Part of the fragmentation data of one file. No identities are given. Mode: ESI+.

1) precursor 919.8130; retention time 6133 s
#          m/z        intensité
================================
1          919.8066   17
2          856.7480   8
3          47.0697    5
4          46.0655    100

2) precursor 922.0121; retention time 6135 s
#          m/z        intensité
================================
1          922.0086   100
2          789.9852   1
3          46.0653    3

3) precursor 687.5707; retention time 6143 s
#          m/z        intensité
================================
1          687.5665   100
2          669.4713   1
3          319.2237   12
4          301.2145   1
5          45.0345    1

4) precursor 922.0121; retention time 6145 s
#          m/z        intensité
================================
1          922.0086   100
2          641.5068   1
3          639.4859   1
4          100.1103   1
5          47.0684    1
6          46.0655    3

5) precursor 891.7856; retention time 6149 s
#          m/z        intensité
================================
1          857.7473   11
2          856.7435   100
3          838.7328   16
4          601.5127   5
5          600.5065   45
6          599.5044   19
7          578.5208   48
8          577.5183   26
9          574.4901   23
10         573.4847   10
11         262.2248   21
12         261.2207   28
13         244.2108   5
14         243.2104   9

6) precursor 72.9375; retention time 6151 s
#          m/z        intensité
================================
1          72.9370    91
2          55.9344    100
3          46.0646    5
4          45.0337    22
5          44.0495    17
6          43.0179    9

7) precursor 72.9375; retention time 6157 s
#          m/z        intensité
================================
1          72.9371    100
2          71.0744    2
3          57.0346    4
4          56.0489    2
5          55.9345    56
6          45.0342    15
7          43.0183    2
8          41.0385    9

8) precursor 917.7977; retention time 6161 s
#          m/z        intensité
================================
1          883.7625   12
2          882.7607   100
3          864.7537   5
4          604.5356   18
5          603.5341   9
6          602.5251   6
7          601.5148   8
8          600.5041   48
9          599.5025   23
10         262.2245   16
11         261.2207   28
12         244.2124   5
13         243.2098   6
14         46.0657    20

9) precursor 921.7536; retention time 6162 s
#          m/z        intensité
================================
1          921.7499   100
2          639.4911   1

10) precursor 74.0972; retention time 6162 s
#          m/z        intensité
================================
1          74.0969    19
2          46.0656    100
3          45.0573    4
4          44.0499    42

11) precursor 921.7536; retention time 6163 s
#          m/z        intensité
================================
1          921.7501   100
2          789.9887   1
3          639.4985   1
4          319.2238   1
5          74.0956    1
6          46.0659    1

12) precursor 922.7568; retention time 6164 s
#          m/z        intensité
================================
1          922.7532   100
2          714.3171   1
3          640.4927   1
4          639.4971   1
5          599.1614   1
6          338.2738   1
7          74.0977    1
8          46.0660    1

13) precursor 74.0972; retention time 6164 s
#          m/z        intensité
================================
1          74.0964    18
2          46.0656    100
3          44.0501    33

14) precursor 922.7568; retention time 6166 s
#          m/z        intensité
================================
1          922.7534   100
2          640.5028   1
3          354.1718   1
4          74.0968    1

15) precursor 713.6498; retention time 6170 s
#          m/z        intensité
================================
1          713.6443   4
2          524.4764   11
3          497.4449   8
4          496.4432   100
5          495.4390   38
6          468.4123   42
7          467.4089   24
8          441.3856   4
9          440.3802   51
10         439.3772   27
11         183.1734   5
12         95.0853    3
13         57.0700    4

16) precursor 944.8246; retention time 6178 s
#          m/z        intensité
================================
1          944.8215   23
2          881.7540   8
3          599.5000   9
4          261.2211   5
5          74.0965    5
6          46.0655    100

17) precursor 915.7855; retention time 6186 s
#          m/z        intensité
================================
1          915.7775   23
2          881.7563   100
3          880.7425   11
4          863.7425   5
5          603.5334   25
6          601.5129   5
7          599.5013   59
8          578.5206   14
9          577.5157   9
10         575.4984   5
11         339.2907   4
12         261.2200   26
13         243.2118   8
14         46.0658    43

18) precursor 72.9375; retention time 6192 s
#          m/z        intensité
================================
1          72.9373    100
2          55.9346    97
3          45.0336    11
4          43.0550    5
5          43.0180    7
6          41.0390    7

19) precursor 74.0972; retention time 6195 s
#          m/z        intensité
================================
1          74.0965    14
2          46.0654    100
3          45.0579    5
4          44.0500    40

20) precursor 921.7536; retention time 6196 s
#          m/z        intensité
================================
1          921.7498   100
2          639.4919   1
3          319.2232   1

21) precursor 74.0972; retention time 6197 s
#          m/z        intensité
================================
1          74.0965    24
2          46.0655    100
3          45.0574    4
4          44.0500    41

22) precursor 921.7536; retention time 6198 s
#          m/z        intensité
================================
1          921.7500   100
2          639.4922   1
3          319.2244   1
4          46.0649    1

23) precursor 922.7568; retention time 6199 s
#          m/z        intensité
================================
1          922.7527   100
2          640.4990   1

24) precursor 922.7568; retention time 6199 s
#          m/z        intensité
================================
1          922.7535   100
2          640.5050   1

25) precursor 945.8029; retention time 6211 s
#          m/z        intensité
================================
1          882.7587   10
2          603.5345   4
3          600.5059   4
4          47.0692    7
5          46.0654    100

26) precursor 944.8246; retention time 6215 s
#          m/z        intensité
================================
1          944.8195   24
2          882.7602   4
3          881.7576   14
4          603.5280   4
5          599.5018   7
6          261.2186   3
7          74.0966    4
8          46.0654    100

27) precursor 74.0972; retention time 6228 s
#          m/z        intensité
================================
1          74.0966    16
2          46.0656    100
3          45.0581    4
4          44.0500    34

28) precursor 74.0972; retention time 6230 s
#          m/z        intensité
================================
1          74.0963    16
2          46.0656    100
3          45.0577    6
4          44.0500    38

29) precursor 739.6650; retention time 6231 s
#          m/z        intensité
================================
1          739.6611   6
2          550.4893   9
3          523.4634   8
4          522.4593   100
5          521.4547   34
6          494.4285   16
7          493.4247   7
8          468.4119   8
9          467.4089   6
10         466.3986   4
11         441.3841   3
12         440.3811   47
13         439.3769   35
14         183.1725   4

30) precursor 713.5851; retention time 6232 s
#          m/z        intensité
================================
1          713.5826   100
2          580.5327   1
3          496.4464   1
4          468.4053   1
5          440.3845   1
6          439.3795   1
7          412.3477   1
8          346.2413   1
9          345.2391   11
10         327.2332   2
11         151.1440   1
12         46.0651    1
13         45.0326    1

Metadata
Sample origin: Homo sapiens
MS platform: 6545 Q-TOF LC/MS
Study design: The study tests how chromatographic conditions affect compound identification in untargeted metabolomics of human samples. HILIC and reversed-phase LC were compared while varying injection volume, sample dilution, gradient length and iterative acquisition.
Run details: dose: 30 uL injection
Project: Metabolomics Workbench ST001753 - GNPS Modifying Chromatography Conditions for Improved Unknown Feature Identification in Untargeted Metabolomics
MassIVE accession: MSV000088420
